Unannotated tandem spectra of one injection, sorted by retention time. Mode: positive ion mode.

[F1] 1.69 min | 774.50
ABUNDANT: 203.051, 430.694, 488.653, 490.650, 548.606, 550.601, 606.568, 608.564, 664.523, 666.523.

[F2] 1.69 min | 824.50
ABUNDANT: 191.038, 203.052, 666.524, 780.440, 782.433, 784.426, 802.412, 802.729, 803.588, 804.446.

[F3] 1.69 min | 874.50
ABUNDANT: 203.053, 778.459, 780.446, 782.452, 784.440, 798.427, 822.721, 852.719, 860.581, 871.577.

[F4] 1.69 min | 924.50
ABUNDANT: 203.054, 782.444, 784.445, 786.452, 796.430, 798.429, 800.425, 912.586, 913.659, 914.584.

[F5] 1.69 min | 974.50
ABUNDANT: 203.051, 383.115, 772.622, 780.440, 782.440, 784.439, 796.424, 798.416, 800.413, 964.642.

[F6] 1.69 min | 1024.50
ABUNDANT: 778.449, 780.449, 782.440, 784.446, 786.444, 796.413, 798.416, 800.410, 1004.644, 1018.270.

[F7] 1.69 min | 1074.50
ABUNDANT: 203.053, 780.454, 782.442, 796.426, 798.432, 999.559, 1050.521, 1062.447, 1066.400, 1070.392.

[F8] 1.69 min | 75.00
ABUNDANT: 59.061, 60.044, 61.041. LESS ABUNDANT: 58.066, 70.066. LOW ABUNDANCE: 55.055, 56.049, 57.057, 59.863, 72.081.

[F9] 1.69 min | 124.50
ABUNDANT: 58.066, 60.045, 70.066, 72.082, 118.088. LESS ABUNDANT: 55.055, 59.072, 84.046, 114.068, 116.072.

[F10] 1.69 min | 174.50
ABUNDANT: 59.062, 70.066, 80.948, 118.088, 157.098, 162.114. LESS ABUNDANT: 60.081, 85.029, 100.077, 103.040.

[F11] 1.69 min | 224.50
ABUNDANT: 80.947, 203.053. LESS ABUNDANT: 82.944, 90.976, 158.966, 162.050, 187.058, 191.041, 204.056, 205.160.

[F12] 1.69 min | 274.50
ABUNDANT: 80.947, 135.003, 149.024, 160.035, 162.050, 203.054. LESS ABUNDANT: 82.945, 90.977, 216.924, 225.036.

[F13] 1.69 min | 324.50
ABUNDANT: 80.948, 135.003, 160.035, 162.051, 191.041, 203.054. LESS ABUNDANT: 82.945, 136.048, 164.921, 216.923.

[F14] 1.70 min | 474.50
ABUNDANT: 80.949, 135.004, 160.035, 162.051, 191.042, 216.925, 218.923, 226.954, 254.826, 256.822.

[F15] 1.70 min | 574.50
ABUNDANT: 135.003, 160.035, 162.051, 191.042, 198.864, 203.054, 216.924, 226.952, 254.823, 256.821.

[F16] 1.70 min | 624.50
ABUNDANT: 135.005, 162.051, 191.041, 203.055, 216.925, 226.952, 254.826, 256.824, 610.184, 611.186.

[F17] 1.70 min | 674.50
ABUNDANT: 135.002, 162.051, 191.039, 203.053, 216.922, 226.952, 254.825, 256.822, 258.819, 372.737.

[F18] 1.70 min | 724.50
ABUNDANT: 162.050, 191.041, 203.053, 216.924, 219.025, 270.976. LESS ABUNDANT: 226.953, 256.824, 598.765, 708.782.

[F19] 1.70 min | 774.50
ABUNDANT: 203.052, 430.696, 432.692, 546.608, 548.611, 550.606, 606.568, 608.563, 664.524, 666.525.

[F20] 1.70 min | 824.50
ABUNDANT: 203.054, 722.489, 724.494, 780.452, 782.449, 784.455, 802.418, 802.717, 807.728, 814.399.

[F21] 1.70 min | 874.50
ABUNDANT: 191.042, 203.053, 780.450, 782.442, 784.453, 798.436, 860.706, 862.563, 863.559, 869.712.

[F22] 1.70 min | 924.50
ABUNDANT: 191.041, 203.052, 610.582, 782.445, 784.449, 796.427, 798.418, 800.415, 901.651, 910.553.

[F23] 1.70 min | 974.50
ABUNDANT: 780.442, 782.435, 784.442, 796.419, 798.415, 800.416, 955.666, 956.325, 959.632, 966.641.

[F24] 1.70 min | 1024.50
ABUNDANT: 780.451, 782.447, 784.440, 786.450, 796.424, 798.418, 800.422, 1008.471, 1012.369, 1012.550.

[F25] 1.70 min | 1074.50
ABUNDANT: 780.445, 784.449, 796.430, 1052.613, 1056.405, 1062.596, 1064.507, 1065.395, 1066.462, 1071.618.

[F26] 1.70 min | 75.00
ABUNDANT: 59.059, 60.043. LESS ABUNDANT: 57.055, 58.065, 61.039. LOW ABUNDANCE: 55.054, 56.050, 70.040, 70.064, 72.080.

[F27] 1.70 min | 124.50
ABUNDANT: 58.066, 60.045, 70.066, 72.081, 114.068, 118.087. LESS ABUNDANT: 55.055, 80.949, 84.044, 116.072.

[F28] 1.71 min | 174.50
ABUNDANT: 59.060, 70.064, 80.947, 118.086, 157.097, 162.113. LESS ABUNDANT: 60.080, 84.080, 85.027, 103.038.

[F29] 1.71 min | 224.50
ABUNDANT: 80.948, 203.053. LESS ABUNDANT: 82.945, 90.977, 135.003, 162.049, 187.058, 191.041, 204.057, 205.158.

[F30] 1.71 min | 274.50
ABUNDANT: 80.947, 135.003, 149.024, 160.035, 162.051, 203.053. LESS ABUNDANT: 82.944, 90.976, 216.923, 225.035.

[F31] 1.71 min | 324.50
ABUNDANT: 80.947, 135.003, 162.050, 191.040, 203.053, 216.923. LESS ABUNDANT: 82.944, 96.921, 136.048, 160.035.

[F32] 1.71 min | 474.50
ABUNDANT: 135.003, 160.035, 162.050, 191.041, 198.863, 216.924, 226.953, 254.825, 256.822, 341.021.

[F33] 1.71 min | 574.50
ABUNDANT: 135.003, 160.035, 162.051, 191.041, 216.925, 226.953, 254.825, 256.822, 258.818, 270.978.

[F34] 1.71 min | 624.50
ABUNDANT: 135.002, 162.051, 191.041, 203.052, 216.924, 226.953, 254.823, 256.821, 355.070, 610.188.

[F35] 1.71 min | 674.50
ABUNDANT: 135.004, 160.035, 162.049, 191.042, 203.054, 216.923, 226.954, 256.821, 270.979, 490.652.

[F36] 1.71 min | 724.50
ABUNDANT: 135.002, 162.050, 191.041, 203.053, 216.922, 270.977, 704.646, 710.805, 712.692, 714.686.

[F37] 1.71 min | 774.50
ABUNDANT: 203.054, 430.699, 488.659, 490.654, 546.620, 548.614, 606.574, 608.570, 664.530, 666.525.

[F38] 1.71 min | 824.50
ABUNDANT: 191.042, 203.053, 430.699, 488.656, 664.539, 666.531, 724.490, 780.449, 782.448, 784.450.

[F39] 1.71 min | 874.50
ABUNDANT: 203.053, 778.450, 780.450, 782.435, 784.444, 796.428, 798.416, 800.429, 861.553, 863.706.

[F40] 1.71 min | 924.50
ABUNDANT: 203.050, 780.446, 782.437, 784.435, 786.435, 798.408, 800.414, 906.640, 914.623, 915.593.

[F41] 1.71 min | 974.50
ABUNDANT: 778.446, 780.444, 782.443, 784.433, 786.434, 796.427, 798.421, 800.416, 958.320, 969.693.

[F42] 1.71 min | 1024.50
ABUNDANT: 778.452, 780.452, 782.451, 784.451, 786.436, 796.426, 798.432, 800.416, 890.559, 1018.628.

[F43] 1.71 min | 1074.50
ABUNDANT: 203.053, 383.119, 780.455, 782.453, 784.448, 796.428, 888.550, 1060.597, 1066.716, 1071.645.

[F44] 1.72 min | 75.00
ABUNDANT: 59.060, 60.044, 61.040. LESS ABUNDANT: 58.065, 70.065. LOW ABUNDANCE: 55.054, 56.050, 57.057, 62.045, 72.080.

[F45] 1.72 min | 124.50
ABUNDANT: 55.053, 58.065, 60.044, 70.064, 72.080, 84.044, 114.065, 118.085. LESS ABUNDANT: 59.072, 116.070.

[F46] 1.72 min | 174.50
ABUNDANT: 70.064, 80.947, 118.085, 157.097, 162.111. LESS ABUNDANT: 59.060, 60.080, 85.027, 103.038, 163.114.

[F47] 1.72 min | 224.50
ABUNDANT: 80.947, 203.054. LESS ABUNDANT: 82.944, 90.977, 135.003, 162.051, 187.058, 191.041, 204.058, 205.160.

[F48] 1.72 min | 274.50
ABUNDANT: 80.948, 135.004, 149.025, 162.051, 203.054. LESS ABUNDANT: 82.945, 90.977, 96.922, 160.035, 216.923.

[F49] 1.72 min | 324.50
ABUNDANT: 80.947, 135.002, 162.049, 191.041, 203.052, 216.922. LESS ABUNDANT: 82.944, 96.921, 136.047, 160.034.

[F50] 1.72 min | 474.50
ABUNDANT: 80.948, 135.004, 160.036, 162.052, 191.042, 198.865, 216.924, 226.954, 256.823, 341.021.

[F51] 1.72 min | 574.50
ABUNDANT: 135.004, 162.051, 191.041, 203.054, 216.923, 226.952, 254.825, 256.823, 270.979, 372.739.

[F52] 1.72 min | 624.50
ABUNDANT: 135.002, 162.050, 191.041, 203.053, 216.923, 226.951, 254.825, 256.823, 355.070, 610.186.

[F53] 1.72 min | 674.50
ABUNDANT: 135.002, 162.051, 191.042, 203.053, 216.923, 226.952, 256.824, 372.738, 432.697, 490.655.

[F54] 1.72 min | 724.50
ABUNDANT: 162.050, 191.042, 203.052, 216.922, 219.027, 226.951, 256.823, 270.979, 383.113, 712.683.

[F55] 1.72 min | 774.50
ABUNDANT: 203.054, 430.698, 490.654, 548.608, 604.574, 606.573, 608.567, 662.538, 664.529, 666.528.

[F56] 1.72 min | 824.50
ABUNDANT: 203.051, 606.579, 662.541, 664.526, 780.451, 782.445, 784.445, 802.411, 814.401, 816.391.

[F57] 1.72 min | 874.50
ABUNDANT: 203.053, 219.027, 383.114, 780.455, 782.442, 784.439, 796.418, 798.423, 854.659, 862.582.

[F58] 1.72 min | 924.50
ABUNDANT: 203.052, 782.451, 784.445, 786.436, 796.416, 798.417, 800.418, 802.397, 907.611, 913.604.

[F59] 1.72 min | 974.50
ABUNDANT: 203.054, 780.449, 782.447, 784.442, 796.419, 798.421, 800.414, 954.539, 958.324, 960.319.

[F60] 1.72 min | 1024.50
ABUNDANT: 778.444, 780.439, 782.441, 784.440, 786.449, 796.433, 798.417, 800.413, 1014.285, 1021.591.

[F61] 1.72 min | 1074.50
ABUNDANT: 782.451, 784.435, 934.601, 956.318, 974.293, 1040.430, 1056.510, 1062.425, 1066.189, 1070.697.

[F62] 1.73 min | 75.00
ABUNDANT: 59.059, 60.043. LESS ABUNDANT: 61.040. LOW ABUNDANCE: 55.053, 56.049, 57.057, 58.063, 69.045, 70.064, 72.079.

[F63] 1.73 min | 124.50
ABUNDANT: 55.053, 58.064, 60.043, 70.064, 72.079, 84.043, 114.064, 118.085. LESS ABUNDANT: 59.072, 80.946.

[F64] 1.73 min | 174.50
ABUNDANT: 70.064, 118.086, 162.112. LESS ABUNDANT: 59.060, 80.946, 85.027, 100.074, 103.037, 157.097, 163.115.

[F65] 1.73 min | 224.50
ABUNDANT: 80.948, 203.053. LESS ABUNDANT: 82.945, 90.977, 135.003, 162.050, 187.058, 191.042, 204.057, 205.161.

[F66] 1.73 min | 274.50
ABUNDANT: 80.948, 135.004, 149.024, 162.050, 203.054. LESS ABUNDANT: 82.946, 90.977, 96.922, 160.035, 216.923.

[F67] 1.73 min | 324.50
ABUNDANT: 80.948, 135.004, 162.051, 191.042, 203.055. LESS ABUNDANT: 82.946, 136.049, 138.906, 160.034, 216.924.

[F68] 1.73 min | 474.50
ABUNDANT: 80.948, 135.003, 160.035, 162.051, 191.041, 198.863, 216.924, 226.954, 256.823, 341.019.

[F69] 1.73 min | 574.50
ABUNDANT: 135.002, 160.034, 162.050, 191.039, 203.051, 216.923, 254.822, 256.820, 258.818, 270.979.

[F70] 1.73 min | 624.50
ABUNDANT: 135.004, 162.052, 191.041, 203.055, 216.925, 256.824, 270.982, 355.069, 610.185, 612.190.

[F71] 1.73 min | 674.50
ABUNDANT: 135.004, 162.050, 191.039, 203.053, 216.923, 226.951, 254.827, 256.822, 488.652, 490.653.

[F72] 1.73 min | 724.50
ABUNDANT: 135.004, 162.051, 191.041, 203.054, 216.924, 219.028, 270.981, 383.117. LESS ABUNDANT: 704.648, 722.708.

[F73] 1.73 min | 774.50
ABUNDANT: 203.053, 430.695, 432.691, 488.656, 490.651, 546.615, 606.569, 608.564, 664.530, 722.491.

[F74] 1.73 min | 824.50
ABUNDANT: 203.051, 780.437, 782.446, 784.450, 800.414, 802.407, 808.566, 814.381, 816.384, 820.557.

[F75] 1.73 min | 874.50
ABUNDANT: 203.053, 383.116, 564.582, 746.625, 778.445, 780.440, 782.436, 784.435, 802.599, 819.559.

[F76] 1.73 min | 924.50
ABUNDANT: 203.053, 784.446, 796.434, 798.422, 800.408, 906.567, 908.539, 914.560. LESS ABUNDANT: 780.461, 901.657.

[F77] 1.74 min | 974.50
ABUNDANT: 780.448, 782.448, 784.441, 788.436, 796.431, 798.417, 800.418, 951.616, 952.622, 958.315.

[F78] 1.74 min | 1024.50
ABUNDANT: 778.447, 780.445, 782.442, 784.437, 786.442, 796.419, 798.424, 800.401, 1016.275, 1018.281.

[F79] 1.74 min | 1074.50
ABUNDANT: 780.443, 782.449, 1040.397, 1054.567, 1055.571, 1060.609, 1063.534, 1065.442, 1068.376, 1070.526.

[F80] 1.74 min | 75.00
ABUNDANT: 59.060, 60.044. LESS ABUNDANT: 61.041. LOW ABUNDANCE: 55.054, 56.049, 58.065, 59.862, 69.042, 70.065, 72.081.

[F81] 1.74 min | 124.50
ABUNDANT: 55.053, 58.065, 60.044, 70.065, 72.080, 84.043, 114.065, 118.085. LESS ABUNDANT: 59.072, 80.946.

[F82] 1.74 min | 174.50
ABUNDANT: 70.066, 80.949, 118.086, 162.112. LESS ABUNDANT: 59.061, 60.081, 85.030, 103.040, 130.087, 157.097.

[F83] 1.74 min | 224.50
ABUNDANT: 80.947, 203.052. LESS ABUNDANT: 82.944, 90.976, 135.002, 162.050, 187.056, 191.041, 204.055, 205.158.

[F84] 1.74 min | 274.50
ABUNDANT: 80.947, 82.945, 135.003, 149.023, 162.050, 203.054. LESS ABUNDANT: 90.977, 96.921, 160.034, 216.924.

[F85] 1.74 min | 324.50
ABUNDANT: 80.948, 135.004, 162.051, 191.042, 203.054. LESS ABUNDANT: 82.945, 96.923, 160.035, 206.893, 216.924.

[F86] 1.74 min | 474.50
ABUNDANT: 80.948, 135.004, 162.051, 191.042, 198.862, 216.924, 226.953, 254.824, 256.823, 341.020.

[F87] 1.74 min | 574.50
ABUNDANT: 135.003, 162.050, 191.042, 216.923, 226.952, 254.826, 256.820, 258.817, 260.948, 270.978.

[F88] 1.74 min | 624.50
ABUNDANT: 135.004, 162.051, 191.041, 216.924, 254.826, 256.824, 270.981, 355.070, 610.184, 611.180.

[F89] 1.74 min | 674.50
ABUNDANT: 135.003, 162.050, 191.040, 203.052, 216.922, 254.822, 256.822, 270.979, 308.879, 430.694.

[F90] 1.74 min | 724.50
ABUNDANT: 135.003, 162.052, 191.042, 203.053, 216.925, 219.026, 232.897, 256.825, 270.980, 432.693.

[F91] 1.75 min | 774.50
ABUNDANT: 203.051, 430.695, 432.689, 488.652, 490.652, 546.613, 548.608, 604.571, 606.570, 682.489.

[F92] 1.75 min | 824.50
ABUNDANT: 191.040, 203.052, 664.534, 666.522, 780.438, 782.453, 784.433, 802.406, 814.396, 816.390.

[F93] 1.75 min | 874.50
ABUNDANT: 203.052, 778.443, 780.440, 782.441, 784.442, 796.430, 798.417, 854.586, 856.588, 865.539.

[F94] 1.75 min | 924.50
ABUNDANT: 203.054, 664.760, 780.439, 784.447, 786.451, 796.424, 798.417, 800.417, 802.414, 914.611.

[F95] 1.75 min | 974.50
ABUNDANT: 203.054, 778.435, 780.448, 782.440, 784.442, 798.431, 800.418, 802.419, 956.332, 958.329.

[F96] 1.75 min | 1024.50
ABUNDANT: 780.443, 782.444, 784.434, 786.452, 796.420, 798.414, 800.423, 836.507, 888.553, 1018.272.

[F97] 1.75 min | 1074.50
ABUNDANT: 203.052, 780.457, 782.441, 798.424, 834.506, 889.674, 890.571, 1053.364, 1056.588, 1064.510.

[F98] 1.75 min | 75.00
ABUNDANT: 59.058, 60.043. LESS ABUNDANT: 61.039. LOW ABUNDANCE: 53.001, 55.053, 57.055, 58.064, 62.046, 70.063, 72.077.

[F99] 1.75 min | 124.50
ABUNDANT: 58.066, 60.045, 70.066, 72.081, 84.045, 114.067, 118.088. LESS ABUNDANT: 55.055, 59.073, 80.948.

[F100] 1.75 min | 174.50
ABUNDANT: 70.065, 80.948, 118.087, 162.114. LESS ABUNDANT: 59.061, 60.081, 85.029, 103.040, 143.119, 157.098.

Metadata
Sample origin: Homo sapiens
Acquired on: TripleTOF 5600+
Sample: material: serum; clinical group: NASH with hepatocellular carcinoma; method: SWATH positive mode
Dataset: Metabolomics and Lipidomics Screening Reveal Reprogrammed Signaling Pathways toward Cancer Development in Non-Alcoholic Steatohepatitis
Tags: NASH, HCC, Cancer, Metabolomics
